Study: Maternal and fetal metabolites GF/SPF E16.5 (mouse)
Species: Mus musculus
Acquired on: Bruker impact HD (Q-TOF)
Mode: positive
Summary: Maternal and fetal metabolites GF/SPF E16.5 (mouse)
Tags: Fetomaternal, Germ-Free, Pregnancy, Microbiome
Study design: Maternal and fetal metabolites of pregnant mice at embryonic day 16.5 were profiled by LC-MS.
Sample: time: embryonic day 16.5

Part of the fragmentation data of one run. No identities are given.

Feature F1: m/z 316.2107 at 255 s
81.068 6
85.027 6
86.093 4
99.079 9
144.103 4
155.105 5
188.071 8
205.096 7
207.082 4
262.039 4
296.134 7
301.156 6
314.182 5
316.212 100

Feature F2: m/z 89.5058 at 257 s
77.991 15
82.499 14
86.004 10
87.004 100

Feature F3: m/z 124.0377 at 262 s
79.051 4
80.048 8
111.000 3
113.965 15
124.038 100

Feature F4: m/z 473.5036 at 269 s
101.069 31
102.052 47
120.081 100
129.065 39
129.101 43
130.048 73
213.157 28
227.106 17
240.091 20
441.250 21
441.497 38
441.746 19
468.997 23
469.255 31

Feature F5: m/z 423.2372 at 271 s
87.098 5
104.050 8
116.067 7
120.078 5
146.063 6
147.118 5
175.118 6
255.101 7
271.173 5
299.149 7
340.192 5
343.167 6
420.749 8
423.238 100

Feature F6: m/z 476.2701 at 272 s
84.040 19
84.082 22
86.095 90
129.101 94
159.089 24
167.085 19
169.081 19
185.164 100
213.157 40
245.087 18
310.082 26
471.248 21
474.019 26
476.277 100

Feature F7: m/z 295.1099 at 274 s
102.035 11
120.079 20
148.038 9
166.087 55
167.092 13
178.072 7
186.022 6
187.053 7
192.101 18
193.106 7
206.061 6
278.076 6
293.132 6
295.108 100

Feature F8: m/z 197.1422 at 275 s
86.086 9
86.989 17
97.096 8
105.002 47
132.957 17
155.972 100
158.151 14
166.126 10
173.983 39
174.984 13
182.192 14
183.871 11
186.181 9
189.126 8

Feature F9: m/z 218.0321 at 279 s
98.976 41
107.852 47
116.067 60
124.011 35
124.023 49
143.089 41
153.015 35
159.006 100
177.005 35
177.936 46
191.007 57
194.936 44
195.015 37
207.082 46

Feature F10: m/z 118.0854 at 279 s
105.019 9
118.085 100

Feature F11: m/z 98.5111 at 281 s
77.998 88
87.003 100
90.947 60
96.009 60

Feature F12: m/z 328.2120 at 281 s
85.027 25
97.100 17
109.102 10
142.036 10
225.161 15
227.054 11
230.061 14
251.082 14
257.083 14
263.074 14
293.099 16
297.119 10
312.843 12
328.211 100

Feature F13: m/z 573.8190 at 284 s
86.094 61
120.078 42
129.101 40
201.119 19
217.133 22
244.135 17
517.275 27
517.774 17
567.570 18
570.297 23
570.902 17
571.569 18
571.828 37
573.820 100

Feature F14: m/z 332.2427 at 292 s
85.026 30
86.097 8
112.956 7
139.048 6
153.127 9
166.088 6
191.058 6
201.909 9
202.987 6
223.963 6
225.107 7
229.113 7
239.024 6
332.244 100

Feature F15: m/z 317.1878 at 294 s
86.101 8
93.068 8
135.005 8
196.168 21
196.973 11
253.009 8
254.155 11
272.171 22
272.764 8
297.114 10
299.138 12
300.161 20
307.174 8
317.191 100

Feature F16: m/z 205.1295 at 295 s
84.958 7
98.971 7
120.977 7
126.003 7
132.081 6
150.961 7
154.999 8
159.080 6
159.126 8
167.013 6
181.973 7
188.068 12
202.971 8
205.127 100

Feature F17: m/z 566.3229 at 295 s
86.095 30
120.081 38
129.098 27
130.050 21
197.126 26
258.144 21
262.123 26
272.166 21
459.275 41
511.280 21
563.288 23
563.805 39
564.287 34
566.320 100

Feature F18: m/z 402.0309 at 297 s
160.991 7
280.976 7
281.060 13
297.126 7
299.060 19
317.070 13
333.065 10
361.004 61
362.008 8
370.005 7
379.014 100
380.020 20
381.020 7
397.020 15

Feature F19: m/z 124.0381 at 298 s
80.050 4
90.020 3
96.038 2
99.948 2
113.962 10
124.038 100

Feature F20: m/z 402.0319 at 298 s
137.055 5
185.104 8
196.015 5
281.046 16
297.043 7
299.058 13
314.141 5
321.140 5
333.059 7
361.002 61
379.017 100
380.017 21
381.012 8
397.021 18

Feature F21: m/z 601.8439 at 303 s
120.079 13
129.100 37
130.046 17
147.080 16
155.082 22
226.153 19
275.170 21
372.228 43
379.201 29
464.299 12
492.283 54
598.317 100
599.327 16
601.842 92

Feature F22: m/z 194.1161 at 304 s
89.057 14
97.989 10
120.083 8
125.963 7
136.044 9
143.037 10
155.965 6
167.031 11
173.080 10
175.093 8
181.983 15
192.159 9
194.119 100

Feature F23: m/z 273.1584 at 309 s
81.066 6
130.082 6
144.079 15
146.093 9
157.983 7
169.048 7
172.971 6
194.090 6
196.107 6
208.973 6
210.127 39
231.061 6
235.951 7
273.160 100

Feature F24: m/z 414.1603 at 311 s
122.026 100
197.106 6
225.104 13
226.106 14
233.119 20
239.117 12
240.125 13
254.123 33
275.128 28
281.130 13
284.134 32
293.140 74
299.138 21
412.188 14

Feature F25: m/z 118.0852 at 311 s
114.026 13
118.086 100

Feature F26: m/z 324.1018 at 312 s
117.059 10
136.078 16
143.028 10
146.058 10
162.078 11
178.033 18
189.005 13
189.032 96
190.035 10
219.212 9
221.093 19
278.237 10
296.121 9
324.100 100

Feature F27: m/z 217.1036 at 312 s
98.973 18
111.078 8
115.054 9
132.997 9
134.965 16
139.887 8
158.007 7
167.079 9
174.972 9
174.991 23
177.007 9
194.979 9
204.054 13
217.103 100

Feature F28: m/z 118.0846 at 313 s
106.023 6
108.019 21
115.057 3
118.084 100

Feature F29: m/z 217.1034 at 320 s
98.975 11
114.974 12
133.927 11
133.967 12
144.946 10
163.096 11
163.125 5
169.949 13
175.043 12
175.971 10
198.152 9
199.036 11
211.954 9
217.104 100

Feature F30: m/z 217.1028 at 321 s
98.973 23
130.986 13
145.099 6
155.974 15
157.970 11
159.013 16
163.028 11
173.982 11
192.970 11
197.030 5
204.021 9
217.106 100
